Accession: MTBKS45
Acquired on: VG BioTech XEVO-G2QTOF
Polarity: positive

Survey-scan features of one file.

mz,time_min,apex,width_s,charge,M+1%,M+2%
941.593,10.90,4.1e2,1,-,-,-
909.562,10.90,3.7e2,1,1,56,-
839.528,10.90,3.4e2,1,1,58,-
279.095,10.90,8.2e2,2,-,-,-
838.557,10.90,7.5e2,2,-,-,-
859.548,10.90,7.4e2,2,-,-,-
781.546,10.90,7.3e2,2,1,41,-
939.573,10.90,7.1e2,2,-,-,-
830.489,10.90,6.9e2,2,-,-,-
616.422,10.90,5.1e2,1,-,-,-
877.465,10.90,4.4e2,3,1,77,-
831.504,10.90,3.7e2,2,-,-,-
449.217,10.90,6.9e2,2,1,29,-
381.268,10.90,6.3e2,1,-,-,-
923.585,10.90,5.7e2,2,-,-,-
871.558,10.90,4.8e2,3,-,-,-
733.469,10.90,4.4e2,2,-,-,-
475.309,10.90,4.3e2,1,-,-,-
273.099,10.90,4.2e2,3,-,-,-
447.224,10.90,4.2e2,1,-,-,-
167.106,10.90,4.0e2,4,-,-,-
299.201,10.90,3.5e2,2,-,-,-
926.581,10.90,7.6e2,2,1,49,-
329.161,10.90,6.5e2,3,-,-,-
677.457,10.90,6.0e2,2,-,-,-
182.192,10.90,3.9e2,2,-,-,-
909.583,10.90,3.9e2,2,-,-,-
198.186,10.90,3.8e2,3,-,-,-
677.447,10.91,4.1e2,2,-,-,-
541.389,10.93,6.0e2,2,-,-,-
691.486,10.93,4.6e2,2,-,-,-
150.026,10.93,4.4e2,2,-,-,-
316.204,10.93,3.9e2,2,-,-,-
735.515,10.93,3.7e2,2,-,-,-
130.160,10.93,3.5e2,2,-,-,-
233.154,10.93,3.5e2,2,-,-,-
673.284,10.93,3.5e2,2,-,-,-
601.395,10.93,8.2e2,1,-,-,-
616.412,10.93,6.5e2,3,-,-,-
675.472,10.93,6.2e2,1,-,-,-
617.416,10.93,6.2e2,3,-,-,-
734.499,10.93,4.7e2,2,-,-,-
689.454,10.93,3.7e2,2,-,-,-
692.475,10.93,6.0e2,1,-,-,-
102.093,10.93,4.7e2,2,-,-,-
307.230,10.93,6.5e2,2,-,-,-
391.284,10.93,5.6e2,1,-,-,-
383.258,10.93,5.1e2,4,-,-,-
854.536,10.93,4.4e2,2,-,-,-
560.409,10.93,3.6e2,0,-,-,-
671.280,10.93,3.6e2,1,-,-,-
690.487,10.94,5.8e2,3,-,-,-
559.405,10.94,5.7e2,3,-,-,-
532.373,10.94,5.5e2,3,-,-,-
676.499,10.94,4.5e2,1,1,40,-
228.196,10.94,4.4e2,2,-,-,-
470.352,10.94,4.2e2,1,-,-,-
694.424,10.94,3.9e2,1,-,-,-
710.453,10.94,3.8e2,1,-,-,-
182.963,10.94,3.8e2,4,-,-,-
317.214,10.94,3.8e2,1,-,-,-
403.239,10.94,3.7e2,3,-,-,-
283.265,10.94,8.1e2,5,-,-,-
381.245,10.94,7.5e2,3,-,-,-
617.425,10.94,5.5e2,1,-,-,-
693.429,10.94,4.7e2,1,-,-,-
315.200,10.94,4.0e2,1,-,-,-
249.149,10.94,4.0e2,2,-,-,-
842.529,10.94,7.9e2,1,-,-,-
672.432,10.94,4.4e2,1,-,-,-
858.536,10.94,5.4e2,1,-,-,-
279.160,10.94,4.8e2,1,-,-,-
597.406,10.94,4.0e2,1,-,-,-
647.442,10.94,3.5e2,1,-,-,-
102.093,10.94,6.0e2,4,-,-,-
443.266,10.94,5.2e2,1,-,-,-
632.477,10.94,5.8e2,1,-,-,-
407.248,10.94,5.0e2,1,-,-,-
487.302,10.94,4.6e2,1,-,-,-
279.164,10.94,4.3e2,2,-,-,-
233.155,10.94,4.0e2,1,-,-,-
558.404,10.95,8.7e2,1,-,-,-
606.251,10.95,7.3e2,2,-,-,-
482.409,10.95,5.6e2,4,-,-,-
575.411,10.95,4.7e2,1,-,-,-
835.525,10.95,3.5e2,2,-,-,-
619.418,10.95,7.5e2,1,-,-,-
435.290,10.95,6.5e2,2,-,-,-
559.399,10.95,5.8e2,1,-,-,-
174.128,10.95,5.1e2,1,-,-,-
251.187,10.95,4.2e2,1,-,-,-
267.268,10.95,4.0e2,3,-,-,-
576.406,10.95,3.6e2,1,-,-,-
639.276,10.95,3.6e2,1,-,-,-
543.394,10.95,6.6e2,1,-,-,-
880.579,10.95,6.6e2,1,1,42,-
608.256,10.95,5.7e2,1,-,-,-
600.421,10.95,5.1e2,2,-,-,-
85.074,10.95,4.2e2,1,-,-,-
587.419,10.95,3.9e2,1,-,-,-
267.274,10.95,3.7e2,1,-,-,-
570.461,10.95,5.7e2,1,-,-,-
896.580,10.95,3.7e2,1,1,39,-
644.502,10.95,3.5e2,2,-,-,-
671.281,10.95,3.5e2,1,-,-,-
646.449,10.95,6.8e2,1,-,-,-
188.959,10.96,5.9e2,3,-,-,-
340.354,10.96,3.7e2,3,-,-,-
319.297,10.96,3.8e2,1,-,-,-
103.076,10.96,3.7e2,3,-,-,-
499.363,10.96,4.9e2,2,-,-,-
600.471,10.96,5.4e2,2,-,-,-
896.567,10.96,4.4e2,1,-,-,-
642.436,10.96,3.6e2,0,-,-,-
655.268,10.97,7.0e2,1,-,-,-
341.233,10.97,4.2e2,2,-,-,-
615.495,10.97,3.7e2,1,-,-,-
428.336,10.97,7.8e2,1,-,-,-
543.377,10.97,5.2e2,1,-,-,-
190.959,10.97,5.0e2,4,-,-,-
385.261,10.97,5.6e2,1,-,-,-
183.149,10.97,3.9e2,3,-,-,-
251.187,10.97,6.2e2,3,-,-,-
198.186,10.97,5.8e2,3,-,-,-
354.289,10.97,4.2e2,1,-,-,-
455.337,10.98,4.8e2,1,-,-,-
656.291,10.98,4.5e2,1,-,-,-
333.302,10.98,3.9e2,2,-,-,-
113.108,10.98,8.0e2,4,-,-,-
110.020,10.98,5.8e2,1,-,-,-
157.135,10.98,5.8e2,1,-,-,-
315.189,10.98,5.3e2,1,-,-,-
617.428,10.98,5.2e2,1,-,-,-
456.372,10.98,4.4e2,1,1,38,-
227.128,10.98,4.0e2,1,-,-,-
661.414,10.98,4.5e2,1,-,-,-
658.503,10.98,4.3e2,1,-,-,-
149.932,10.98,7.8e2,7,-,-,-
422.382,10.98,6.2e2,2,-,-,-
657.282,10.98,4.6e2,2,-,-,-
199.170,10.98,4.1e2,1,-,-,-
399.252,10.98,5.5e2,1,-,-,-
133.082,10.98,3.8e2,2,-,-,-
407.258,10.99,8.3e2,1,-,-,-
513.361,10.99,6.4e2,1,-,-,-
621.273,10.99,4.8e2,1,-,-,-
164.115,10.99,3.6e2,2,-,-,-
114.092,10.99,8.5e2,6,-,-,-
299.199,10.99,7.4e2,1,-,-,-
495.395,10.99,5.1e2,2,-,-,-
657.295,10.99,4.8e2,1,1,39,-
103.957,10.99,4.2e2,6,-,-,-
343.227,10.99,3.8e2,2,-,-,-
378.325,10.99,3.8e2,3,-,-,-
427.247,10.99,3.5e2,2,-,-,-
407.342,10.99,8.4e2,1,-,-,-
417.280,10.99,6.6e2,1,-,-,-
597.399,10.99,4.9e2,1,-,-,-
531.371,10.99,4.6e2,1,-,-,-
571.466,10.99,4.4e2,1,-,-,-
554.467,10.99,7.0e2,1,-,-,-
341.212,10.99,6.0e2,1,1,31,-
617.434,10.99,5.0e2,1,-,-,-
422.389,10.99,4.8e2,1,-,-,-
171.101,10.99,4.0e2,1,-,-,-
365.244,10.99,3.6e2,1,-,-,-
317.212,10.99,8.0e2,2,-,-,-
197.119,10.99,7.8e2,1,-,-,-
316.202,10.99,6.5e2,1,-,-,-
242.249,10.99,5.0e2,2,-,-,-
233.157,10.99,4.2e2,2,-,-,-
658.523,10.99,4.1e2,2,-,-,-
190.955,10.99,3.8e2,0,-,-,-
527.422,10.99,3.4e2,1,-,-,-
125.060,11.00,8.0e2,1,-,-,-
237.148,11.00,7.0e2,1,-,-,-
436.293,11.00,6.8e2,2,-,-,-
383.257,11.00,6.6e2,2,-,-,-
540.447,11.00,6.1e2,2,-,-,-
633.420,11.00,5.7e2,2,-,-,-
188.959,11.00,7.2e2,2,-,-,-
661.424,11.00,6.5e2,1,-,-,-
282.276,11.00,4.6e2,1,-,-,-
197.115,11.00,5.7e2,0,-,-,-
136.023,11.00,5.5e2,3,-,-,-
407.267,11.00,5.1e2,2,-,-,-
102.090,11.00,4.0e2,1,-,-,-
303.198,11.00,3.7e2,1,-,-,-
746.565,11.00,3.7e2,2,-,-,-
187.127,11.00,8.5e2,7,-,-,-
251.050,11.00,6.8e2,2,-,-,-
858.550,11.00,5.8e2,1,-,-,-
299.203,11.00,5.6e2,1,-,-,-
199.184,11.00,4.9e2,1,-,-,-
658.512,11.00,4.4e2,1,1,40,-
237.151,11.00,6.2e2,1,-,-,-
333.296,11.00,4.8e2,2,-,-,-
397.233,11.00,4.2e2,1,-,-,-
249.153,11.00,3.9e2,1,-,-,-
336.321,11.00,3.8e2,0,-,-,-
